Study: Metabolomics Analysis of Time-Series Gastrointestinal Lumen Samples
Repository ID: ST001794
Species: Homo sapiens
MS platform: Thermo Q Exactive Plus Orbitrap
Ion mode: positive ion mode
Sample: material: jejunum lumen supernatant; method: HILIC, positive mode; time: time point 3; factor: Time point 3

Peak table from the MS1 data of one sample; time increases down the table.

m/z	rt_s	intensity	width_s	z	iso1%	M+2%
319.2274	71	3.8e5	2	-	-	-
285.0852	71	2.4e5	2	-	-	-
251.1859	72	1.7e6	2	1	14	-
227.1645	72	5.7e5	3	1	16	-
200.1649	72	3.2e5	4	-	-	-
300.2652	72	2.7e5	2	-	-	-
74.0966	72	2.0e6	5	-	-	-
255.2073	72	9.3e5	2	-	-	-
492.2139	72	5.0e5	4	1	30	-
394.1326	72	2.4e5	2	-	-	-
209.1543	72	2.4e5	3	-	-	-
329.1503	73	1.5e6	5	1	22	-
102.1279	73	1.3e6	7	-	-	-
369.1428	73	9.7e5	5	-	-	-
152.1284	73	7.3e5	2	-	-	-
89.0598	73	5.3e5	2	-	-	-
73.0649	73	4.1e5	2	-	-	-
347.1858	73	2.3e5	4	-	-	-
60.0447	73	1.0e6	25	-	-	-
203.0820	73	8.3e5	2	1	11	-
172.1335	74	2.5e6	2	1	11	-
319.1912	74	9.8e5	2	-	-	-
109.1014	74	5.6e5	3	-	-	-
217.1914	74	5.5e5	3	-	-	-
186.1492	74	4.6e5	3	-	-	-
317.1868	74	3.5e5	2	-	-	-
155.1069	74	3.3e5	3	-	-	-
287.1397	75	2.6e6	2	1	15	-
605.3345	75	1.4e6	2	1	36	-
426.2145	75	1.3e6	2	1	26	-
119.1422	75	3.9e5	2	-	-	-
488.2039	75	2.9e5	4	1	32	-
373.1765	75	2.6e5	3	-	-	-
551.2149	75	2.4e5	2	-	-	-
94.0653	75	1.4e6	2	-	-	-
443.1459	75	4.1e5	4	1	25	-
591.3189	75	4.1e5	6	-	-	-
80.0496	75	8.1e5	2	-	-	-
92.0371	75	3.2e5	7	-	-	-
590.3104	75	2.3e5	5	-	-	-
347.1247	76	1.5e6	2	1	16	3
313.2170	76	3.6e5	2	-	-	-
428.3168	76	2.7e5	2	-	-	-
299.1496	76	2.3e5	3	-	-	-
345.1818	76	1.4e6	2	1	19	-
77.0388	76	1.3e6	2	-	-	-
103.0060	76	5.6e5	2	-	-	-
368.1172	76	5.5e5	2	-	-	-
281.1390	76	5.4e5	3	-	-	-
305.1141	76	5.4e5	2	-	-	-
390.1668	76	4.2e5	5	1	24	-
158.1180	76	3.9e5	3	-	-	-
344.2075	76	3.4e5	3	-	-	-
117.0913	76	3.4e5	2	-	-	-
193.1440	77	2.6e6	2	1	10	-
391.1510	77	8.2e5	2	1	18	-
238.2020	77	7.1e5	2	-	-	-
210.1707	77	6.4e5	2	-	-	-
214.1485	77	6.0e5	19	-	-	-
587.2876	77	5.1e5	2	1	39	-
603.3189	77	4.7e5	2	1	57	-
269.1293	77	4.5e5	2	1	10	-
111.0555	77	1.4e6	3	-	-	-
102.1280	78	1.3e6	3	-	-	-
357.1454	78	7.0e5	4	1	17	-
165.1126	78	4.5e5	2	-	-	-
382.2962	78	3.8e5	2	-	-	-
74.0966	78	2.0e6	5	-	-	-
605.3348	78	1.9e6	2	1	38	8
331.1296	78	1.5e6	3	1	19	-
123.1171	78	1.1e6	4	-	-	-
88.1123	78	8.5e5	3	-	-	-
593.3344	78	4.2e5	2	1	35	-
354.2647	78	3.4e5	2	1	13	-
329.1503	79	1.2e6	3	1	22	-
374.1713	79	3.9e5	2	-	-	-
160.1336	79	3.1e5	2	-	-	-
631.2411	79	3.1e5	4	1	32	-
373.1767	79	3.0e5	2	-	-	-
283.1524	79	5.5e5	2	-	-	-
209.1388	79	2.6e5	2	-	-	-
169.1227	80	2.0e6	3	1	12	-
306.2282	80	2.0e6	3	1	16	-
107.0858	80	1.9e6	3	1	10	-
151.1121	80	1.1e6	3	1	10	-
199.1445	80	7.2e5	2	-	-	-
278.1968	80	4.2e5	3	-	-	-
91.0544	80	2.6e5	3	-	-	-
79.0214	80	2.4e5	15	-	-	-
404.1747	80	2.4e5	2	-	-	-
347.1609	80	1.9e6	2	1	19	-
244.1549	80	2.3e5	2	-	-	-
597.7735	81	7.7e5	2	-	-	-
66.3619	81	2.5e5	3	-	-	-
118.0655	81	2.3e6	4	-	-	-
345.1816	81	6.8e5	3	-	-	-
678.3074	81	2.9e5	2	1	40	-
596.2636	81	2.5e5	3	-	-	-
214.0368	82	2.3e5	3	-	-	-
144.1022	82	1.3e6	3	1	8	-
647.2363	82	6.0e5	5	1	39	7
692.2940	82	5.6e5	5	1	40	-
446.3274	82	5.3e5	2	1	37	-
214.0303	82	4.2e5	5	1	7	-
374.1717	82	3.9e5	2	-	-	-
509.3971	82	3.6e5	2	-	-	-
464.3377	82	2.8e5	2	-	-	-
664.2639	82	2.5e5	5	-	-	-
74.0966	83	2.1e6	5	-	-	-
110.0603	83	6.5e5	2	-	-	-
214.0340	83	6.0e5	15	-	-	-
179.0820	83	2.7e5	4	-	-	-
329.1503	83	1.6e6	2	1	18	-
152.1285	83	3.2e5	2	-	-	-
645.2571	83	2.9e5	3	1	42	-
234.1340	83	2.9e5	4	-	-	-
374.1273	84	4.0e5	2	-	-	-
475.1720	84	2.4e5	5	1	29	-
244.1913	85	2.0e6	2	1	13	-
226.1807	85	1.6e6	3	1	13	-
603.3190	85	8.1e5	7	1	36	-
251.1396	85	6.5e5	5	-	-	-
289.2493	85	4.9e5	2	-	-	-
679.2624	85	2.6e6	3	1	40	10
134.0637	85	9.3e5	3	-	-	-
663.2310	85	7.9e5	3	1	33	-
444.3117	85	4.9e5	2	-	-	-
631.2413	85	1.2e6	5	1	36	8
370.0965	85	5.2e5	3	1	22	-
601.3037	85	2.9e5	3	1	42	-
347.1245	86	1.1e6	3	1	21	-
605.3352	86	7.6e5	3	1	48	-
359.1247	86	5.2e5	3	1	17	-
607.3505	87	2.6e6	3	1	33	-
609.3662	87	1.1e6	3	1	34	-
237.1240	87	7.7e5	2	-	-	-
346.1775	87	4.0e5	3	-	-	-
583.2559	87	3.3e5	3	1	37	-
547.2199	87	2.6e5	3	1	33	-
245.1742	87	6.3e5	2	-	-	-
615.2467	87	4.9e5	3	1	34	-
407.1458	87	3.3e5	3	-	-	-
375.1561	87	2.5e5	5	-	-	-
611.3820	88	2.5e6	3	1	39	6
60.0447	88	9.0e5	7	-	-	-
647.2365	88	8.3e5	4	1	37	-
391.1508	88	7.1e5	5	1	25	-
438.3588	88	6.0e5	2	1	36	-
74.0966	88	2.0e6	4	-	-	-
230.1757	88	2.5e5	1	-	-	-
361.1402	88	5.2e5	2	1	21	-
451.3067	88	3.4e5	5	1	35	-
440.3380	88	3.4e5	2	-	-	-
468.3331	88	2.4e5	3	1	28	-
496.3643	88	2.4e5	5	1	26	-
137.0713	89	6.2e5	8	-	-	-
130.0866	89	3.0e5	2	-	-	-
563.2667	89	5.2e5	2	-	-	-
412.1072	89	4.7e5	1	-	-	-
353.1352	89	4.3e5	1	-	-	-
336.1085	89	4.3e5	1	-	-	-
214.1448	89	4.3e5	7	-	-	-
305.1140	89	2.9e5	2	-	-	-
427.3066	89	2.8e5	3	-	-	-
84.0810	89	2.7e5	34	-	-	-
695.2575	90	7.5e5	3	1	49	-
321.1089	90	4.9e5	2	-	-	-
542.4065	90	3.7e5	3	1	30	-
124.0760	90	3.7e5	3	-	-	-
319.1296	90	3.4e5	3	-	-	-
540.3907	90	3.1e5	10	-	-	-
477.3222	90	2.8e5	5	1	30	-
425.2908	90	2.7e5	3	1	26	-
527.3955	90	2.6e5	2	-	-	-
538.3751	90	2.3e5	3	-	-	-
609.3661	90	1.9e6	2	1	37	-
114.0916	90	1.6e6	2	-	-	-
465.3042	90	1.2e6	1	-	-	-
442.1619	90	9.8e5	2	1	28	-
223.1697	90	6.9e5	3	1	12	-
285.1243	90	5.9e5	4	1	18	-
525.3803	90	4.6e5	2	1	32	-
510.3432	90	3.9e5	2	-	-	-
221.1539	90	3.7e5	3	-	-	-
507.3695	90	3.7e5	3	1	39	-
239.1647	90	3.4e5	3	-	-	-
518.3519	90	3.4e5	2	-	-	-
241.1801	90	3.1e5	2	-	-	-
512.3595	90	3.0e5	4	-	-	-
514.3750	90	3.0e5	3	1	36	-
198.1493	90	2.7e5	3	-	-	-
253.1438	90	2.6e5	3	-	-	-
661.2523	90	2.5e5	3	1	40	-
195.1137	90	2.4e5	2	-	-	-
461.3275	90	2.3e5	2	-	-	-
493.3169	90	2.3e5	3	-	-	-
497.3485	91	1.0e6	2	1	33	-
300.1476	91	1.0e6	1	-	-	-
66.5859	91	9.1e5	1	-	-	-
479.3380	91	6.4e5	3	1	24	-
523.3643	91	3.2e5	4	1	50	-
149.8191	91	3.2e5	1	-	-	-
591.3188	91	3.0e5	2	-	-	-
255.1599	91	2.5e5	2	-	-	-
219.1386	91	2.4e5	2	-	-	-
469.3172	91	2.4e5	2	-	-	-
613.2674	91	2.3e5	3	1	52	-
505.3535	91	2.3e5	3	-	-	-
598.2795	91	2.5e6	2	-	-	-
631.2414	91	1.1e6	2	1	41	-
123.1169	91	9.0e5	2	-	-	-
284.1166	91	6.3e5	2	-	-	-
508.2454	91	5.1e5	2	-	-	-
495.3328	91	4.3e5	3	1	22	-
443.3012	91	4.0e5	2	-	-	-
615.2822	91	3.5e5	2	-	-	-
645.2572	91	3.3e5	2	1	55	-
138.0917	91	3.0e5	52	-	-	-
480.2143	91	2.8e5	2	-	-	-
317.1504	91	2.6e5	2	-	-	-
66.1484	91	2.5e5	2	-	-	-
332.1331	91	2.5e5	4	-	-	-
471.3324	91	2.5e5	3	-	-	-
627.2823	91	2.5e5	2	-	-	-
211.1446	92	1.5e6	2	-	-	-
331.1661	92	1.4e6	5	1	23	12
346.1770	92	1.2e6	2	1	17	-
66.3723	92	1.0e6	1	-	-	-
274.2132	92	9.9e5	2	-	-	-
151.1121	92	7.9e5	2	-	-	-
633.2567	92	7.6e5	1	-	-	-
283.1085	92	6.0e5	2	-	-	-
619.3483	92	4.2e5	2	-	-	-
66.3735	92	4.0e5	1	-	-	-
120.0810	92	4.0e5	2	-	-	-
478.1982	92	3.8e5	2	-	-	-
345.1278	92	3.2e5	2	-	-	-
133.1015	92	2.6e5	2	-	-	-
91.0544	92	2.4e5	4	-	-	-
291.1346	92	2.3e5	3	-	-	-
605.3345	92	1.9e6	2	1	37	-
144.1022	92	1.8e6	2	-	-	-
102.1280	92	1.5e6	11	1	8	-
170.1179	92	1.4e6	2	-	-	-
169.1227	92	1.4e6	2	-	-	-
107.0858	92	1.1e6	2	-	-	-
382.2710	92	8.7e5	2	-	-	-
613.3031	92	7.4e5	3	1	38	-
603.3197	92	6.3e5	2	-	-	-
214.1498	92	5.2e5	4	-	-	-
335.1610	92	4.9e5	2	-	-	-
126.0916	92	4.3e5	2	-	-	-
255.1132	92	4.2e5	3	-	-	-
612.2954	92	4.1e5	2	-	-	-
645.2933	92	3.7e5	2	1	46	-
142.1229	92	2.7e5	1	-	-	-
378.2032	93	2.0e6	4	1	21	-
151.0969	93	8.3e5	30	-	-	-
188.1285	93	6.6e5	2	-	-	-
602.3072	93	5.5e5	2	-	-	-
380.2554	93	5.2e5	2	-	-	-
604.3258	93	4.7e5	2	-	-	-
177.1025	93	4.7e5	2	-	-	-
323.1971	93	3.7e5	2	-	-	-
321.1817	93	2.9e5	3	-	-	-
329.1504	93	1.1e6	2	1	20	-
399.2289	93	1.0e6	2	1	25	-
299.1397	93	9.2e5	3	-	-	-
355.1272	93	5.3e5	4	1	15	-
92.0371	93	3.3e5	3	-	-	-
397.2131	93	1.0e6	3	1	22	-
272.1286	93	2.4e5	2	-	-	-
88.1123	94	9.5e5	34	-	-	-
97.0399	94	1.8e6	2	-	-	-
86.0602	94	4.1e5	2	-	-	-
74.0966	95	2.0e6	5	-	-	-
60.0447	95	1.6e6	3	-	-	-
102.1280	95	1.4e6	3	-	-	-
98.0603	95	9.6e5	2	-	-	-
437.3747	95	6.9e5	3	1	39	-
374.3063	95	5.6e5	2	1	24	-
356.2957	95	3.1e5	3	-	-	-
392.3169	95	7.6e5	3	1	28	-
141.0662	95	5.5e5	2	-	-	-
111.0556	96	3.6e5	2	-	-	-
162.1258	96	1.1e6	4	1	7	-
214.0352	96	5.7e5	8	-	-	-
130.0866	96	2.8e5	2	-	-	-
84.0639	96	2.7e5	29	-	-	-
101.0793	97	2.5e6	2	1	1	-
142.1594	97	2.3e5	82	-	-	-
181.0724	98	1.4e6	2	1	7	-
74.0966	99	2.0e6	4	-	-	-
212.1499	99	1.3e6	2	1	7	-
240.1811	99	8.4e5	2	1	9	-
133.0863	99	3.1e5	3	-	-	-
74.0966	100	2.0e6	7	1	6	-
412.1071	100	4.4e5	3	1	22	-
595.3505	101	2.6e5	11	-	-	-
74.0966	101	2.0e6	1	1	6	-
79.0214	101	1.4e6	3	-	-	-
92.0371	101	2.6e5	2	-	-	-
285.1240	101	2.4e5	6	-	-	-
79.0214	102	1.3e6	2	-	-	-
239.1494	102	1.9e6	2	1	12	-
256.1760	102	1.1e6	2	1	13	-
214.0296	102	4.0e5	4	-	-	-
214.1092	102	2.6e5	37	-	-	-
196.1552	103	1.8e6	2	1	11	-
89.0599	103	7.5e5	3	-	-	-
173.0789	103	6.0e5	2	-	-	-
133.0862	103	3.3e5	3	-	-	-
466.3538	104	4.2e5	6	-	-	-
299.1397	104	4.1e5	6	-	-	-
283.1756	104	2.4e5	2	-	-	-
77.0388	105	1.6e6	16	-	-	-
300.2024	105	8.6e5	2	1	15	-
124.0872	105	4.1e5	19	-	-	-
368.4259	105	3.9e5	2	1	27	-
522.0745	105	1.9e6	3	1	23	11
597.3659	105	9.3e5	3	1	33	-
378.2032	105	7.1e5	8	1	23	-
118.0865	106	7.0e5	3	1	5	-
101.0793	106	6.0e5	11	-	-	-
332.3318	106	3.4e5	3	-	-	-
123.1000	106	9.0e5	12	1	4	-
214.0325	106	5.9e5	25	-	-	-
344.2287	107	8.1e5	3	1	15	-
367.1411	107	2.3e5	4	-	-	-
349.1402	108	7.5e5	5	-	-	-
478.1983	108	2.6e5	6	1	35	-
396.1120	109	1.7e6	6	1	19	-
92.0371	109	3.0e5	4	-	-	-
388.2552	109	6.3e5	3	1	15	-
74.0966	110	1.9e6	7	-	-	-
102.1280	110	1.4e6	18	-	-	-
214.1460	110	5.7e5	3	-	-	-
214.0300	110	4.6e5	6	-	-	-
239.1493	110	4.0e5	4	-	-	-
347.1610	110	3.4e5	4	1	23	-
424.1433	110	2.6e5	5	-	-	-
256.1758	110	2.4e5	4	-	-	-
185.1290	110	4.0e5	3	-	-	-
141.0007	111	2.6e6	46	-	-	-
163.1332	111	1.1e6	11	-	-	-
480.3329	111	2.3e5	3	1	18	-
432.2811	111	4.6e5	3	1	9	-
114.0916	112	4.3e5	17	-	-	-
77.0388	112	1.5e6	6	-	-	-
139.0505	113	8.8e5	4	1	8	-
313.1553	113	7.3e5	18	1	21	-
214.1481	113	6.3e5	15	1	12	-
121.0399	113	5.5e5	4	1	7	-
612.2951	113	2.0e6	12	-	-	-
163.1332	113	1.1e6	4	-	-	-
307.6570	114	2.9e5	9	2	31	-
611.2876	114	1.2e6	10	-	-	-
68.1431	114	4.3e5	9	-	-	-
476.3076	114	2.5e5	3	-	-	-
130.0866	115	5.3e5	3	-	-	-
322.2383	115	5.2e5	3	1	25	-
104.0708	115	2.9e5	6	-	-	-
636.2887	115	2.3e5	9	-	-	-
615.3096	116	1.2e6	9	1	17	-
307.1553	116	6.8e5	9	1	13	-
74.0966	117	2.1e6	7	-	-	-
77.0387	117	1.4e6	4	-	-	-
635.2855	118	5.4e5	10	-	-	-
144.9825	118	1.8e6	5	1	5	-
102.1279	118	1.3e6	6	-	-	-
126.0916	118	3.3e5	3	-	-	-
478.3538	119	2.4e5	5	1	30	-
74.0966	121	1.9e6	5	-	-	-
258.2799	122	3.9e5	3	1	14	-
163.1332	122	1.1e6	9	-	-	-
583.2564	123	1.4e6	6	1	36	9
198.1773	123	2.6e5	10	-	-	-
272.2339	124	1.1e6	4	1	14	-
214.0338	124	6.5e5	5	-	-	-
100.1123	124	3.7e5	6	-	-	-
102.1280	125	1.3e6	4	-	-	-
60.0447	125	8.4e5	11	1	4	-
259.1481	125	3.3e5	228	-	-	-
214.2532	126	1.8e6	2	1	15	-
74.0966	127	1.8e6	3	-	-	-
102.1280	127	1.3e6	1	-	-	-
230.2484	128	6.7e5	3	1	18	-
264.2330	128	4.4e5	3	1	17	-
214.1451	128	4.9e5	6	-	-	-
92.0371	129	2.6e5	4	-	-	-
88.1123	130	8.6e5	4	-	-	-
102.1280	130	1.3e6	10	-	-	-
118.0654	131	2.7e6	2	-	-	-
214.0350	131	5.4e5	4	-	-	-
135.1019	131	7.4e5	35	-	-	-
114.0916	132	4.0e5	20	-	-	-
214.0299	132	4.0e5	2	-	-	-
60.0447	133	7.9e5	5	-	-	-
335.1246	134	1.5e6	6	1	18	2
88.1123	134	8.9e5	6	-	-	-
